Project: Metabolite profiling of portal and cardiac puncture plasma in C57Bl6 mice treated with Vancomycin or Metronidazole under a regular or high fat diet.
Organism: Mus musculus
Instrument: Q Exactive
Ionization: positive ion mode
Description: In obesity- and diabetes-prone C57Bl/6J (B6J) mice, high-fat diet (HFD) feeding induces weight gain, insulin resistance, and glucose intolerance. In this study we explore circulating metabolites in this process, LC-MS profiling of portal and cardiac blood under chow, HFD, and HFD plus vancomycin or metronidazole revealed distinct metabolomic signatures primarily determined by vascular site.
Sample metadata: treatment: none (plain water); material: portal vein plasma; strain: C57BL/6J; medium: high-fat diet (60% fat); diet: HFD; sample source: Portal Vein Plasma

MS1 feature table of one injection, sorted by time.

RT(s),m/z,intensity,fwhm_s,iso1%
170,205.096,1.8e5,14,-
170,146.980,2.3e5,1,-
171,294.139,2.3e5,17,-
171,292.163,2.9e5,13,17
171,174.050,8.2e5,17,-
171,713.061,5.2e5,54,-
171,709.067,2.2e5,54,-
171,267.096,2.2e5,18,-
172,201.101,2.2e5,13,-
172,285.045,1.8e5,53,-
172,237.168,4.1e5,19,-
172,217.055,9.3e5,17,-
172,444.054,2.8e5,51,-
172,165.111,2.5e5,16,10
173,181.052,3.2e5,18,8
173,243.096,2.7e5,20,-
173,160.096,4.4e5,13,9
173,700.566,3.1e5,16,-
173,446.051,3.0e5,54,-
174,158.080,6.1e5,12,10
174,711.064,4.4e5,53,-
174,448.048,2.1e5,54,-
175,137.070,2.5e5,10,-
175,172.096,2.1e5,14,-
176,144.981,2.7e5,1,-
176,146.979,1.7e5,1,-
177,76.272,2.8e5,8,-
177,337.173,2.3e5,20,-
178,717.055,2.3e5,52,-
180,99.044,2.2e5,21,-
181,114.037,6.8e5,20,-
181,179.127,6.0e5,19,-
181,373.271,4.3e5,23,31
181,133.049,3.7e5,21,-
181,81.033,2.2e5,20,-
181,262.036,2.0e5,11,-
181,156.065,1.8e5,17,-
181,117.054,4.0e5,20,-
182,91.021,1.7e5,10,-
183,154.060,2.2e5,21,-
183,97.039,3.3e5,13,-
183,355.260,3.0e5,21,-
183,76.271,2.5e5,5,-
183,76.272,3.5e5,9,-
183,171.050,1.9e5,16,-
184,115.038,1.8e5,20,-
185,203.076,4.0e5,16,-
186,246.078,4.0e5,21,-
186,111.055,3.8e5,11,-
186,128.045,3.7e5,16,-
187,131.533,2.1e5,1,-
188,347.121,9.3e5,18,20
188,212.163,9.2e5,18,-
188,208.096,4.1e5,13,-
188,113.037,1.7e5,3,-
189,426.318,1.5e6,20,28
189,251.101,8.3e5,12,15
189,668.453,3.0e5,21,-
192,269.184,1.0e6,18,-
192,688.470,1.2e6,26,-
192,131.117,5.2e5,18,-
192,76.272,4.9e5,15,-
192,287.214,3.1e5,18,12
192,194.047,3.0e5,9,7
192,76.271,3.4e5,12,-
192,224.090,2.1e5,9,-
193,331.268,3.3e5,16,-
193,286.210,2.0e6,19,-
193,731.522,6.2e5,13,-
193,708.445,3.5e5,12,-
193,689.473,2.1e5,21,18
194,291.168,1.3e6,17,17
194,223.153,9.7e5,19,-
194,76.384,1.8e5,19,-
195,732.524,2.5e5,13,-
197,146.080,2.2e5,13,-
198,74.350,2.0e5,3,-
198,74.351,3.5e5,6,-
199,76.271,2.0e5,2,-
200,619.181,1.9e5,10,-
200,632.166,2.6e6,13,-
200,658.201,2.7e5,8,-
201,685.140,2.3e5,8,-
201,652.149,2.0e6,12,37
201,633.170,1.2e6,12,25
201,614.176,9.8e5,10,37
201,667.179,7.3e5,11,-
201,700.132,6.0e5,10,47
201,657.198,5.7e5,10,-
201,686.172,4.2e5,16,-
201,665.164,4.1e5,8,41
201,678.170,2.2e5,9,41
201,686.136,2.0e5,9,-
201,630.172,1.8e5,11,-
201,684.138,6.3e5,9,-
201,611.245,4.5e5,8,37
201,74.351,4.4e5,3,-
201,619.158,3.1e5,9,47
201,648.161,2.7e5,9,-
201,649.169,2.7e5,8,-
202,654.127,3.9e5,11,-
202,668.181,2.6e5,11,-
202,702.129,2.1e5,9,-
202,673.176,2.9e5,11,-
202,199.143,7.9e5,15,-
202,144.981,3.2e5,14,-
202,146.980,1.8e5,19,-
204,165.111,6.8e5,7,-
204,774.214,6.3e5,8,-
204,654.148,4.9e5,11,-
204,125.090,2.5e5,12,-
204,668.143,1.8e6,14,-
204,631.158,5.4e5,14,-
204,670.141,4.9e5,14,-
204,687.166,3.7e5,15,42
204,685.168,1.0e6,15,-
204,682.120,1.9e5,18,-
204,655.152,1.8e5,11,-
205,116.045,5.1e5,4,-
205,775.217,2.8e5,9,-
206,667.135,2.1e6,13,-
206,669.146,5.0e5,12,-
206,651.139,3.0e5,15,-
207,699.203,1.7e5,13,-
207,116.045,8.3e5,1,-
207,114.091,2.9e5,95,-
207,674.129,2.1e5,10,-
207,669.130,4.6e5,11,-
207,74.060,2.2e5,15,-
208,697.205,4.9e5,16,43
208,182.138,1.9e5,18,-
210,666.126,5.0e5,13,-
210,703.134,3.3e5,7,39
210,650.132,2.5e5,6,-
211,208.063,4.8e5,11,-
213,114.054,2.2e5,13,-
213,211.188,8.7e5,15,-
214,299.977,2.1e5,16,-
215,281.194,2.9e5,20,-
216,156.039,2.5e5,15,-
216,121.068,1.8e5,12,-
217,157.071,2.4e5,15,-
217,181.032,5.2e5,11,5
217,131.056,3.2e5,10,-
218,231.071,1.3e6,15,9
218,199.045,2.3e5,16,-
218,188.066,8.0e5,16,-
219,131.056,2.5e5,4,-
220,129.065,1.1e6,6,-
220,123.050,2.0e5,3,-
220,123.051,2.1e5,2,-
221,115.050,4.7e5,12,6
221,123.050,2.7e5,2,-
221,216.122,3.5e5,12,-
222,226.142,2.5e5,12,-
222,240.034,2.0e5,11,-
222,115.050,4.8e5,4,-
222,123.060,2.8e5,3,-
223,129.065,1.2e6,3,-
223,208.098,2.6e5,8,-
223,176.037,2.1e5,11,-
223,137.045,4.5e5,16,6
223,308.129,1.7e5,7,-
223,726.141,1.7e5,11,51
224,210.113,3.7e5,7,9
224,250.986,3.2e5,36,-
224,147.076,1.3e6,12,-
224,129.065,1.2e6,2,7
224,247.091,7.6e5,19,-
224,275.104,1.7e5,14,-
224,251.076,5.1e5,17,12
224,193.087,2.8e5,6,-
224,135.101,2.6e5,76,-
225,158.080,2.8e5,10,-
225,199.107,2.5e5,12,-
225,314.085,6.3e5,7,-
225,313.089,3.7e5,6,-
225,263.104,2.0e5,12,-
225,124.052,3.4e5,11,-
226,129.065,1.2e6,2,-
226,123.050,3.1e5,7,-
227,185.127,9.8e5,11,-
227,130.049,6.7e5,14,-
228,248.111,2.7e5,14,-
230,209.137,1.3e6,15,-
230,162.075,3.7e5,14,-
230,154.043,2.8e5,14,-
230,90.054,2.0e5,11,-
230,302.121,1.2e6,16,-
230,262.090,1.7e5,18,-
230,132.065,2.7e5,11,-
232,173.077,1.7e5,14,-
233,303.125,1.8e5,16,-
235,133.085,3.1e5,18,-
235,89.059,2.6e5,21,-
235,163.086,1.9e5,10,-
235,168.122,7.3e5,15,-
235,230.101,7.1e5,12,11
235,162.054,4.0e5,11,9
235,212.091,2.5e5,12,-
235,175.086,2.1e5,10,-
236,480.275,5.9e5,14,-
236,86.060,3.1e5,8,-
236,152.099,2.4e5,15,-
238,448.335,3.0e5,14,-
238,499.289,2.0e5,14,16
239,498.286,6.4e5,14,-
240,755.553,2.7e5,11,55
240,481.278,1.8e5,13,-
241,146.059,3.8e5,8,-
241,448.836,1.7e5,13,-
242,477.355,2.2e5,12,-
243,139.049,9.9e5,10,-
243,121.039,4.2e5,10,7
243,267.178,7.6e5,13,16
243,252.097,1.7e5,11,-
244,354.064,3.6e5,8,-
244,284.205,3.3e5,13,14
244,179.047,2.9e5,5,-
244,275.183,2.7e5,3,-
244,107.052,2.0e5,11,-
244,123.080,1.9e5,12,-
244,257.172,1.7e5,5,-
244,189.061,4.3e5,15,-
244,202.106,2.5e5,6,-
244,187.095,2.5e5,6,-
244,228.194,2.0e5,13,-
244,273.167,1.9e5,2,-
245,119.016,2.1e5,4,-
245,194.047,2.0e6,8,7
245,136.061,7.8e5,11,-
245,178.052,6.2e5,3,-
245,146.055,4.7e5,5,-
245,136.042,3.4e5,3,-
245,104.045,3.4e5,4,-
245,717.194,2.4e5,4,41
245,171.101,2.1e5,6,-
245,229.142,2.0e5,3,-
245,130.049,1.7e6,10,-
245,188.073,1.4e6,11,9
245,251.089,4.5e5,9,-
245,190.106,3.6e5,11,-
245,219.075,2.8e5,19,-
245,231.071,2.8e5,5,-
245,147.050,2.5e5,15,-
245,183.075,2.0e5,8,-
245,88.039,2.0e5,9,-
245,188.066,1.9e5,12,-
245,284.052,1.7e5,11,-
245,116.053,1.5e6,2,-
246,681.119,2.3e5,6,-
246,697.205,5.7e5,10,48
246,670.178,5.0e5,8,-
246,667.135,5.0e5,9,57
246,680.124,3.3e5,5,-
246,115.045,2.8e5,3,-
246,115.046,2.7e5,2,-
246,632.166,1.9e5,7,40
246,325.220,1.8e5,11,-
246,232.189,3.9e5,7,14
246,327.137,2.5e5,6,-
247,616.171,1.2e6,10,-
247,682.121,2.2e5,7,-
247,669.175,1.2e6,8,-
247,679.121,7.3e5,7,-
247,717.158,3.5e5,5,-
247,652.149,2.2e5,8,-
247,239.104,1.7e5,7,-
247,203.077,1.7e5,6,-
247,116.053,2.1e6,2,3
247,133.055,5.9e5,4,-
247,133.053,2.4e5,6,-
248,141.017,1.5e6,2,-
248,135.064,7.0e5,4,-
248,617.175,5.0e5,9,-
248,748.223,4.1e5,4,38
248,147.076,4.0e5,9,-
248,671.174,3.8e5,9,-
248,115.045,3.7e5,3,-
248,116.046,3.6e5,4,-
248,342.246,3.3e5,12,19
248,481.793,2.6e5,7,-
248,138.091,1.7e5,10,-
248,700.131,1.7e5,6,-
249,664.156,2.8e5,5,42
249,498.762,2.7e5,9,-
249,718.161,1.8e5,5,63
249,670.120,1.8e5,5,-
249,134.057,8.4e5,8,-
249,214.179,5.7e5,9,-
249,369.349,4.0e5,2,40
249,72.044,2.5e5,9,-
249,496.764,2.3e5,9,-
250,480.790,2.5e6,8,-
250,155.042,1.3e6,7,5
250,265.112,6.1e5,5,-
250,162.054,3.9e5,11,-
250,482.788,2.6e6,8,9
250,178.118,1.4e6,6,-
250,478.792,9.7e5,7,-
250,73.039,4.1e5,9,-
250,117.054,3.0e5,9,-
250,441.828,2.8e5,10,33
250,360.066,2.1e5,7,-
250,116.047,4.6e5,3,-
250,510.203,2.5e5,5,36
250,470.849,2.7e5,11,-
251,116.053,2.6e6,4,-
251,499.870,2.4e5,11,-
251,501.868,2.3e5,6,-
251,194.065,1.0e6,12,8
251,503.866,6.6e5,6,-
252,74.096,1.8e6,36,-
252,505.864,5.6e5,6,15
252,115.053,3.8e5,7,-
252,474.840,3.1e5,12,-
252,176.091,2.3e5,7,-
252,400.288,2.3e5,10,32
252,267.057,1.6e6,8,9
252,116.047,3.9e5,2,-
252,499.368,3.5e5,11,-
252,85.039,2.9e5,9,-
252,495.060,2.1e5,32,-
252,158.080,8.7e5,8,9
252,287.108,8.2e5,7,16
252,144.065,3.9e5,12,-
252,113.023,2.3e5,8,-
252,86.096,2.0e5,11,-
252,528.390,1.9e5,10,-
253,133.057,9.8e5,1,-
253,499.054,7.3e5,33,-
253,196.125,6.9e5,12,12
253,497.057,6.3e5,32,-
253,501.051,6.0e5,32,-
253,310.184,5.2e5,8,-
253,218.065,3.9e5,9,-
253,247.116,2.8e5,8,-
253,204.086,8.3e5,11,9
253,717.055,7.7e5,33,-
253,177.038,7.6e5,8,-
253,212.148,5.1e5,11,-
253,470.348,4.8e5,11,-
253,719.052,3.4e5,32,-
253,707.070,2.0e5,31,-
253,159.028,1.5e6,9,8
253,441.327,5.0e5,13,-
253,283.173,3.0e5,57,-
254,282.153,5.7e5,9,13
254,180.101,2.5e5,6,-
254,146.055,2.5e5,2,-
255,503.048,2.6e5,41,-
255,184.059,7.1e5,17,-
255,209.055,1.6e6,9,10
255,248.093,2.9e5,8,-
255,216.122,2.8e5,9,-
255,271.090,2.6e5,10,-
256,216.085,1.1e6,14,-
256,202.070,7.1e5,13,-
256,391.051,3.9e5,32,-
256,283.048,3.5e5,32,-
256,133.085,3.3e5,12,-
256,95.012,2.5e5,8,-
256,164.037,2.4e5,9,-
256,198.075,2.0e5,10,-
256,713.061,1.7e6,33,-
256,711.064,1.4e6,32,-
256,169.035,1.1e6,1,-
256,130.158,1.1e6,16,-
256,442.057,3.6e5,32,-
256,389.054,1.9e5,32,-
256,217.103,8.4e5,8,8
256,155.044,5.7e5,9,-
256,154.060,4.3e5,11,-
257,450.045,2.7e5,32,-
257,709.067,7.5e5,32,-
257,246.078,6.4e5,10,-
257,186.075,4.5e5,14,-
257,264.088,2.7e5,9,14
257,286.101,2.5e5,10,-
257,397.924,1.9e5,8,-
257,179.044,4.1e5,9,9
257,166.049,2.4e5,10,-
257,714.059,2.2e5,29,-
258,448.048,6.7e5,47,-
258,285.045,5.4e5,31,-
258,336.051,8.2e5,30,-
258,552.057,1.8e5,27,-
258,716.055,1.7e5,26,-
258,340.045,1.2e6,32,-
258,138.054,6.0e5,10,-
258,393.048,3.7e5,32,-
258,395.045,2.0e5,32,-
259,181.037,1.8e5,28,-
259,166.085,1.7e5,7,-
259,715.058,1.3e6,32,-
259,446.051,9.9e5,32,-
259,287.042,3.6e5,30,-
260,173.066,1.0e6,2,-
260,168.065,2.0e5,11,-
260,286.074,7.8e5,8,-
